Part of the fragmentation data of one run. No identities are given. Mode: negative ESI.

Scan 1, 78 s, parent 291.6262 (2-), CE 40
59.0137=26.46; 79.9574=17.04; 213.1035=15.60
241.1355=23.07; 242.1385=9.89; 253.1348=100.00
254.1379=60.40; 285.1249=67.58; 286.1277=34.18
291.6266=14.05

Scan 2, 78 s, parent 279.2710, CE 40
277.8732=0.59; 279.2332=100.00; 279.3051=0.64

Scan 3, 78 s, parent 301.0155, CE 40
59.0136=32.55; 78.9591=100.00; 172.0981=4.76
203.1806=13.01; 223.1718=4.24; 223.9351=3.68
228.1423=3.91; 257.2281=72.57; 301.0168=8.18

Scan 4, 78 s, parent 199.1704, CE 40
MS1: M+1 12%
93.0340=0.51; 199.1706=100.00

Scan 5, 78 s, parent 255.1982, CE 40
255.2333=100.00

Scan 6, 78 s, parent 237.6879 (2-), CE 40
59.0138=38.58; 70.7965=14.17; 116.9286=17.67
131.0714=12.75; 151.3998=12.87; 193.1602=29.82
194.1635=85.26; 229.3564=15.83; 237.6887=100.00
358.8593=14.05

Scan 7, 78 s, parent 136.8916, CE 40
65.0015=2.03; 93.0344=0.91; 99.9260=4.86
117.0161=0.97; 136.8918=100.00

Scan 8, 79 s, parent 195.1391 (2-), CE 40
116.9286=8.44; 159.8925=3.57; 176.8954=100.00
177.8985=6.05; 181.0017=3.99; 195.1391=20.20

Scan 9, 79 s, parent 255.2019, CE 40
227.8428=100.00

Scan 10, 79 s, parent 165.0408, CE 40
74.9907=9.91; 91.0220=4.48; 149.0095=100.00
165.0409=19.24

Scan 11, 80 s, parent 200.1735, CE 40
50.0428=0.95; 50.0455=0.86; 99.9262=0.57
121.0656=0.73; 134.8208=0.55; 200.1739=100.00

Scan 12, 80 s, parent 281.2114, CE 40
70.3114=100.00

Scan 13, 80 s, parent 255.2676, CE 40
63.8075=100.00

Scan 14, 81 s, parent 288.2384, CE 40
60.0324=1.91; 62.9640=15.94; 71.0139=2.58
78.9590=5.40; 79.9573=3.56; 80.9746=2.84
96.9600=2.28; 129.9936=3.28; 209.2579=1.98
288.2388=100.00

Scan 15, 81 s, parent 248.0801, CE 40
79.9574=13.17; 176.9940=9.16; 184.0019=99.02
191.0101=4.85; 248.0803=100.00

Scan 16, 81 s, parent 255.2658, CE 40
255.1698=0.77; 255.2333=100.00; 255.2836=0.53
255.2958=0.69

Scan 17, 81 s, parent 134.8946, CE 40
99.9257=5.38; 134.8947=100.00

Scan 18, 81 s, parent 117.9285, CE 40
100.9259=30.62; 117.9287=100.00

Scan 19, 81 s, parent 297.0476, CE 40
59.0135=3.32; 62.9640=2.52; 74.9906=4.47
149.0095=53.82; 183.0124=12.60; 223.0285=4.35
264.9849=33.74; 279.2330=2.93; 281.0151=12.30
297.0474=100.00

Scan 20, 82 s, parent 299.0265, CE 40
149.0095=9.92; 150.9889=27.64; 151.0065=3.84
152.9682=8.01; 208.9765=10.11; 225.0071=2.79
253.2535=2.77; 266.9619=22.50; 282.9952=72.46
299.0250=100.00

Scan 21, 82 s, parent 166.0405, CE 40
74.9907=7.39; 75.9903=3.93; 79.9574=74.31
80.9652=4.96; 149.0096=8.61; 150.0096=100.00

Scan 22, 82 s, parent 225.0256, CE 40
59.0136=6.41; 74.9908=21.02; 76.9875=3.55
149.0096=4.64; 150.9883=4.08; 151.0067=8.71
178.9306=3.13; 207.1776=3.03; 208.9764=75.52
225.0271=100.00

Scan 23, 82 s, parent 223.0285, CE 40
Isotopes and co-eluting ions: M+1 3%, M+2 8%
56.0064=6.16; 56.0099=7.01; 74.9908=100.00
75.9902=35.74; 75.9943=6.01; 93.0016=10.71
149.0097=36.16; 150.0094=57.76; 207.9977=42.77
208.9752=12.78

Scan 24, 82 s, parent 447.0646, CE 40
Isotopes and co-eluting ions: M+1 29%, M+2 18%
74.9908=3.19; 78.9592=6.50; 125.0010=3.61
208.9765=43.21; 225.0079=100.00; 243.0182=3.39

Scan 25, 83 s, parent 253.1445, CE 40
253.1496=1.17; 253.2176=100.00

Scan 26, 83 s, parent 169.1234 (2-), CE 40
57.0341=1.73; 59.0135=1.60; 71.0137=2.66
112.0167=2.23; 125.0972=16.24; 150.9888=4.64
151.0052=2.19; 153.0034=4.55; 169.1234=100.00
304.2686=1.85

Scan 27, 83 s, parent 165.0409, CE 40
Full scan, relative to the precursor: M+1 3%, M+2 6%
68.9958=16.98; 74.9907=7.34; 76.9876=4.72
79.9573=5.84; 149.0095=11.83; 151.0059=100.00

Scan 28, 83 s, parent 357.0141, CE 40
74.9906=3.63; 89.0429=6.05; 91.0221=1.72
208.9768=13.92; 266.9646=15.99; 268.9428=1.81
282.9956=17.66; 304.2437=1.91; 340.9817=6.62
357.0145=100.00

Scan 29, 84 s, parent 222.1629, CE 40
59.9672=5.87; 74.9908=100.00; 93.0013=18.99
149.0095=79.20; 150.9889=4.46; 206.9972=36.60
222.1606=11.66

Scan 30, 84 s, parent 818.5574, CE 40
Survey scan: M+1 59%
78.9591=67.19; 125.0009=34.77; 152.9963=13.59
255.2333=87.01; 279.2332=100.00; 293.2490=6.30
419.2577=17.76; 697.4839=13.34; 698.4912=9.46
756.5546=6.40

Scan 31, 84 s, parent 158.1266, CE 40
68.9656=0.59; 158.1269=100.00

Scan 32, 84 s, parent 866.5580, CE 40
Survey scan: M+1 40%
78.9590=58.01; 125.0010=13.29; 152.9957=13.61
255.2335=100.00; 279.2333=6.21; 283.2437=6.81
327.2337=25.39; 341.2481=13.07; 437.2675=5.92
745.4830=12.46

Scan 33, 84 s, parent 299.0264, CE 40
149.0093=6.62; 150.0089=5.41; 150.9888=30.00
151.9885=19.69; 152.9678=7.68; 153.9672=5.68
209.9763=9.14; 267.9628=35.01; 282.9945=5.45
283.9956=100.00

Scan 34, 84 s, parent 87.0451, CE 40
53.0389=3.03; 78.9590=3.57; 87.0452=100.00

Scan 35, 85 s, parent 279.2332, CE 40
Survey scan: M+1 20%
69.8118=1.19; 279.2332=100.00

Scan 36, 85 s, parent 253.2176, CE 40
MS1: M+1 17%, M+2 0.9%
63.3074=1.04; 253.2177=100.00

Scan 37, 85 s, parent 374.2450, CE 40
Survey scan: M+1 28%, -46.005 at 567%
78.9592=5.22; 208.9761=8.45; 209.9765=8.22
225.0075=9.72; 226.0075=10.41; 232.1093=12.35
358.0151=29.93; 359.0123=4.69; 359.9942=4.63
374.2452=100.00

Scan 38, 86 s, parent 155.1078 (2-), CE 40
71.0136=11.48; 95.0500=10.81; 113.0607=21.69
127.0763=15.20; 137.0606=8.51; 155.1077=100.00
195.1393=22.01; 209.1546=9.55; 223.1703=7.78
304.2450=11.85

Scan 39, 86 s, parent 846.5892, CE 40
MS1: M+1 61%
78.9590=77.78; 125.0009=30.15; 152.9958=16.99
179.0120=6.78; 279.2330=100.00; 281.2486=14.12
283.2645=77.88; 447.2878=12.98; 725.5167=19.12
726.5192=8.20

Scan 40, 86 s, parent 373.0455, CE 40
150.9888=9.00; 208.9764=20.62; 209.9772=26.00
225.0072=26.83; 226.0079=35.13; 232.1097=23.21
267.9634=8.04; 283.9959=10.00; 358.0147=100.00
359.9949=16.94

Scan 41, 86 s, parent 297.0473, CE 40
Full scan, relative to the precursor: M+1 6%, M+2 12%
74.9907=12.24; 149.0096=100.00; 150.0095=74.32
150.9891=6.48; 183.0118=8.31; 184.0153=10.36
224.0289=8.32; 265.9850=78.27; 282.0159=29.47
282.9951=8.37

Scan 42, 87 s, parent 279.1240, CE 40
59.0135=71.16; 69.8117=100.00

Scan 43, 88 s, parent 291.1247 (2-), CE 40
59.0138=7.63; 72.8029=3.21; 73.0295=100.00
213.1037=4.44; 241.1354=4.68; 247.1715=3.59
253.1350=31.66; 285.1244=17.16; 291.1218=5.15

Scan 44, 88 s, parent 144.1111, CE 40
57.5579=15.55; 66.1476=13.53; 99.9261=27.22
144.1114=100.00

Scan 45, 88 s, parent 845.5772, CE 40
78.9590=100.00; 125.0007=34.59; 152.9963=13.85
255.2336=13.01; 279.2330=65.04; 280.2368=41.06
281.2486=46.58; 282.2532=27.05; 724.5045=14.78
725.5126=12.73

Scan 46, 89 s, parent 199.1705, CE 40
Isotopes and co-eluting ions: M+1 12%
93.0347=0.83; 199.1705=100.00

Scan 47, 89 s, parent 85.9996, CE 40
56.2584=3.31; 62.5301=3.43; 81.1540=3.99
81.5882=3.63; 81.8938=4.36; 85.9997=100.00

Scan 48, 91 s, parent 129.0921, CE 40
55.4823=6.26; 61.1685=6.85; 72.2162=6.10
86.3042=7.61; 100.4757=6.74; 110.5546=6.68
129.0924=100.00

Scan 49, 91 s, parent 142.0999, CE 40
51.0539=36.30; 66.9946=34.67; 71.0139=100.00
88.8644=33.01

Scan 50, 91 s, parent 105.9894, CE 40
59.9964=100.00; 62.5817=6.04; 78.5628=5.84
78.9592=30.98; 105.9896=9.95

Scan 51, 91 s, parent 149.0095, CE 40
74.9908=19.92; 79.9306=0.70; 93.0013=4.16
111.0038=0.83; 118.9628=0.99; 132.9784=0.75
149.0096=100.00

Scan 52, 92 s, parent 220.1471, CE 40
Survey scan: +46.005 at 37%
55.0362=1.39; 55.0389=1.29; 55.0440=1.15
55.0467=0.94; 130.0590=0.92; 148.0528=6.69
205.1236=30.62; 220.1472=100.00

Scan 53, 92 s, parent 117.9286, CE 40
100.9259=32.08; 117.9287=100.00

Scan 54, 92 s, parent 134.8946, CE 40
99.9260=4.56; 134.8948=100.00

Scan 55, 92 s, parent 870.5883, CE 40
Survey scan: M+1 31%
78.9590=100.00; 125.0009=23.34; 152.9959=14.76
254.3102=9.03; 283.2646=98.19; 303.2328=54.35
317.2497=22.16; 330.8546=8.07; 530.4296=9.41
749.5059=18.44

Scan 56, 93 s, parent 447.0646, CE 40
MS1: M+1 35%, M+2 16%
74.9908=3.41; 78.9589=20.46; 125.0008=15.52
208.9764=41.75; 224.9822=3.77; 225.0078=100.00
243.0205=3.87; 283.2641=7.79

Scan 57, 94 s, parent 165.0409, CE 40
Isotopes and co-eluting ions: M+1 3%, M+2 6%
74.9907=11.35; 91.0221=4.49; 149.0095=100.00
165.0409=21.78

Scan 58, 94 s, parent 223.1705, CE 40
59.9671=6.69; 74.9908=100.00; 93.0012=9.89
149.0095=78.00; 150.9889=4.20; 206.9972=33.88
223.1705=30.80

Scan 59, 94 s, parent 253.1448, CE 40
226.6418=97.97; 253.1440=100.00

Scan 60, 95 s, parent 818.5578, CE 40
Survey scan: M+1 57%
78.9590=73.44; 125.0009=32.52; 152.9961=13.59
255.2333=88.48; 279.2331=100.00; 293.2484=7.54
419.2582=14.50; 697.4826=14.15; 698.4927=9.47
741.5264=6.34

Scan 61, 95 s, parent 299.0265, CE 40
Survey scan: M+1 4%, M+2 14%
74.9905=2.39; 149.0094=6.85; 150.9888=33.45
152.9681=8.30; 208.9763=9.92; 225.0069=3.07
266.9630=24.99; 281.0158=2.47; 282.9953=68.90
299.0255=100.00

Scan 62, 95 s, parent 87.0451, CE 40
51.2752=3.02; 51.2905=3.19; 59.1220=2.92
65.7432=3.12; 68.6143=2.96; 87.0452=100.00

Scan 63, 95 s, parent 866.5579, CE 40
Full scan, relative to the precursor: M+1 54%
78.9591=51.32; 125.0007=19.13; 152.9962=12.21
226.0796=8.49; 255.2334=100.00; 283.2431=7.65
327.2334=28.20; 341.2501=14.55; 419.2580=8.42
745.4846=12.41

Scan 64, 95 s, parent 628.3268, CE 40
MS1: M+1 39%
78.9591=100.00; 122.9846=14.16; 124.9436=11.24
125.1256=13.28; 152.9959=76.37; 154.9371=12.23
163.8704=13.33; 199.0352=12.78; 199.7604=13.72
481.2341=36.33

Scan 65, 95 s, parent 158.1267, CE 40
97.0657=1.31; 144.1625=1.33; 158.1271=100.00

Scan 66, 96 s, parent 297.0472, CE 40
59.0136=2.48; 74.9907=4.03; 149.0095=56.20
183.0122=7.70; 223.0293=3.48; 235.2067=2.24
264.9850=30.64; 281.0161=11.57; 282.9962=2.36
297.0474=100.00

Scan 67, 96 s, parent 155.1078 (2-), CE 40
59.0136=11.89; 95.0503=64.84; 111.0450=12.96
111.0812=14.20; 113.0608=100.00; 127.0760=20.34
137.0608=37.13; 155.1079=95.41; 195.1391=14.29
304.2463=13.44

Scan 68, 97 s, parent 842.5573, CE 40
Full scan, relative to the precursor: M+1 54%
78.9591=72.27; 125.0007=26.71; 152.9957=18.95
255.2334=100.00; 279.2336=70.31; 303.2336=48.63
304.2626=6.91; 317.2481=14.12; 695.4645=6.92
721.4852=18.58

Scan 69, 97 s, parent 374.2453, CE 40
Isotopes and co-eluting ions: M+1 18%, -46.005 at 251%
78.9590=3.07; 208.9769=5.25; 209.9762=5.47
225.0071=6.13; 226.0078=6.68; 232.1089=9.74
358.0147=21.19; 359.0110=2.36; 359.9943=2.89
374.2452=100.00

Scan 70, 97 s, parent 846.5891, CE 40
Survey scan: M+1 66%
78.9590=74.95; 125.0007=30.62; 152.9958=10.90
179.0111=7.16; 279.2334=100.00; 281.2491=14.33
283.2646=79.15; 447.2885=12.46; 725.5125=19.91
726.5197=9.76

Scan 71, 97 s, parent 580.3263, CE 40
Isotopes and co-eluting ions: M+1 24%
78.9591=100.00; 96.9696=13.68; 125.0007=15.92
152.9958=91.26; 226.0061=24.65; 279.2338=79.88
304.2418=14.22; 433.2363=87.89; 459.2536=29.42
460.2611=12.85

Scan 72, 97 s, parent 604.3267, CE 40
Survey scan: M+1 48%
78.9590=100.00; 152.9958=79.30; 226.7707=24.13
226.7946=24.30; 303.2344=36.25; 304.2561=36.87
317.2503=18.91; 457.2365=66.94; 483.2506=26.27
542.3268=14.86

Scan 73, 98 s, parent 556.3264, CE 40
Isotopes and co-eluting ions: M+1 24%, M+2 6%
78.9590=100.00; 96.9698=14.78; 125.0005=29.64
151.0169=10.50; 152.9958=70.56; 180.0196=20.12
226.9942=12.43; 255.2333=96.68; 409.2362=62.50
435.2532=18.99

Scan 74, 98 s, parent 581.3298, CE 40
78.9590=100.00; 152.9961=90.82; 225.0075=18.65
227.2708=20.90; 279.2316=30.62; 280.2366=70.41
304.2593=38.11; 358.9913=32.64; 434.2390=60.89
460.2556=20.48

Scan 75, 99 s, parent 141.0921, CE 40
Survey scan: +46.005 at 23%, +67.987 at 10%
68.0248=28.00; 96.8701=32.30; 141.0927=100.00

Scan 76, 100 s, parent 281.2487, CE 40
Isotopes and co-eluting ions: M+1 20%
281.2111=0.68; 281.2488=100.00

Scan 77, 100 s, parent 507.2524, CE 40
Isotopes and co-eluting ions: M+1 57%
59.0136=11.72; 78.9591=65.67; 122.9852=10.25
134.9851=8.01; 152.9962=30.93; 179.0116=27.64
283.2428=30.91; 284.9742=34.94; 327.2334=100.00
507.2529=67.68

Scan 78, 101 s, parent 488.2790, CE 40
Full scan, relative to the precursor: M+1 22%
78.9591=21.35; 96.9697=3.28; 152.9959=20.04
208.0391=3.82; 279.2332=100.00; 488.2791=25.34

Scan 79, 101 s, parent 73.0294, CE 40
65.9070=1.39; 73.0295=100.00

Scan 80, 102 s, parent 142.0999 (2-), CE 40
71.0138=34.35; 92.6112=10.58; 127.0768=11.61
142.0998=28.20; 155.1083=17.90; 168.0046=10.63
169.1245=29.86; 183.1398=30.05; 197.1553=100.00
211.1709=26.98

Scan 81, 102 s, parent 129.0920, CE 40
54.3363=27.73; 64.9470=34.08; 82.4673=31.01
95.1726=29.83; 97.6049=28.25; 127.0140=40.28
129.0921=100.00

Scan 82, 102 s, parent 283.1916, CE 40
70.8149=58.92; 283.1906=100.00

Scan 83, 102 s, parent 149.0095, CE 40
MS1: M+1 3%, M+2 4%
59.0357=0.66; 62.0812=0.71; 74.9907=20.09
84.0934=0.81; 93.0012=3.85; 93.8832=0.72
118.9461=0.74; 149.0095=100.00

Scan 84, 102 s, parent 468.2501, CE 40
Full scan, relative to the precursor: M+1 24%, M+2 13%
78.9591=100.00; 96.9698=13.79; 111.9566=13.73
125.0008=32.03; 152.9959=15.32; 180.0195=16.48
195.0072=5.37; 255.2328=43.41; 269.2125=9.27
451.2450=6.81

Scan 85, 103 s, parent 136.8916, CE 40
93.0342=5.21; 99.9257=4.96; 136.8917=100.00

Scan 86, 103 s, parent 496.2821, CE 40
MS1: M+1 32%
78.9591=100.00; 96.9695=15.53; 125.0010=27.37
152.9961=13.06; 180.0197=15.91; 255.2332=32.10
256.2368=34.55; 257.2397=31.91; 283.2649=37.87
297.2446=11.94

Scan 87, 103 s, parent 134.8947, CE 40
99.9259=4.81; 134.8947=100.00

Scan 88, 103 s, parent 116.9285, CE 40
100.9259=100.00

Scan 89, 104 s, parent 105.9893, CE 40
59.9963=100.00; 78.9589=18.80; 103.8627=6.52
105.9892=12.15

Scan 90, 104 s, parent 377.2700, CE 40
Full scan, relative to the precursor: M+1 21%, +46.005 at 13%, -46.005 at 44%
78.9591=4.71; 79.9573=1.69; 195.1396=2.67
235.0627=1.54; 268.9426=2.11; 278.1154=3.28
284.9743=2.16; 304.2703=2.18; 358.9954=2.59
377.2703=100.00

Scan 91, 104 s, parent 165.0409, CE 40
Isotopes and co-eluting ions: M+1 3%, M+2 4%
74.9907=10.45; 91.0221=3.84; 149.0095=100.00
165.0409=17.98

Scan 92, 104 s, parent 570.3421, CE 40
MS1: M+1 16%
78.9589=100.00; 152.9958=83.30; 199.0739=24.33
269.2479=64.79; 390.1396=28.17; 423.2497=56.20
476.1424=25.15

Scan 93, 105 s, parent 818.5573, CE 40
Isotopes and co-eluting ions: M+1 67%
78.9590=71.78; 125.0009=28.44; 152.9959=11.27
179.0116=5.92; 255.2332=91.06; 279.2332=100.00
419.2567=13.88; 697.4824=15.60; 698.4897=7.84
756.5501=5.75

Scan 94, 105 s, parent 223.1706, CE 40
59.9672=4.31; 74.9908=100.00; 93.0014=10.90
149.0095=67.19; 206.9973=32.74; 223.1705=27.12

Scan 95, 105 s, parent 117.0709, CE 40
99.9259=100.00

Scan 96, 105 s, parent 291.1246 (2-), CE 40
59.0136=12.09; 73.0295=100.00; 213.1043=10.22
228.8887=8.54; 241.1346=7.32; 247.1702=7.70
253.1350=46.45; 285.1236=29.73; 291.1227=7.72
304.2529=6.70

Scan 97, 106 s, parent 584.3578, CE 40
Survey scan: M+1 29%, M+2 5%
78.9590=100.00; 125.0008=24.61; 152.9957=75.54
180.0194=22.30; 225.9349=24.61; 283.2644=80.37
304.2401=17.71; 304.2769=15.95; 437.2686=42.70
463.2806=12.23

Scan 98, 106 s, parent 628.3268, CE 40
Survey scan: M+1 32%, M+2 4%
78.9590=84.13; 152.9958=100.00; 158.9484=16.33
304.2599=41.75; 308.7623=16.83; 481.2363=29.15

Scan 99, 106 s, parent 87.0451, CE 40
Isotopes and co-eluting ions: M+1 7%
52.4039=3.42; 79.1521=3.42; 87.0451=100.00

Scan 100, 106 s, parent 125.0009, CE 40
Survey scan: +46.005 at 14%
78.9591=100.00; 120.9047=15.84

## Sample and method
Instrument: Thermo Q Exactive HF-X Orbitrap
Sample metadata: method: negative ion data-dependent MS/MS; run type: pooled QC; material: Blood (serum); chromatography: HILIC; SeQuant ZIC- pHILIC (150 x 2.1mm,5um)
Study: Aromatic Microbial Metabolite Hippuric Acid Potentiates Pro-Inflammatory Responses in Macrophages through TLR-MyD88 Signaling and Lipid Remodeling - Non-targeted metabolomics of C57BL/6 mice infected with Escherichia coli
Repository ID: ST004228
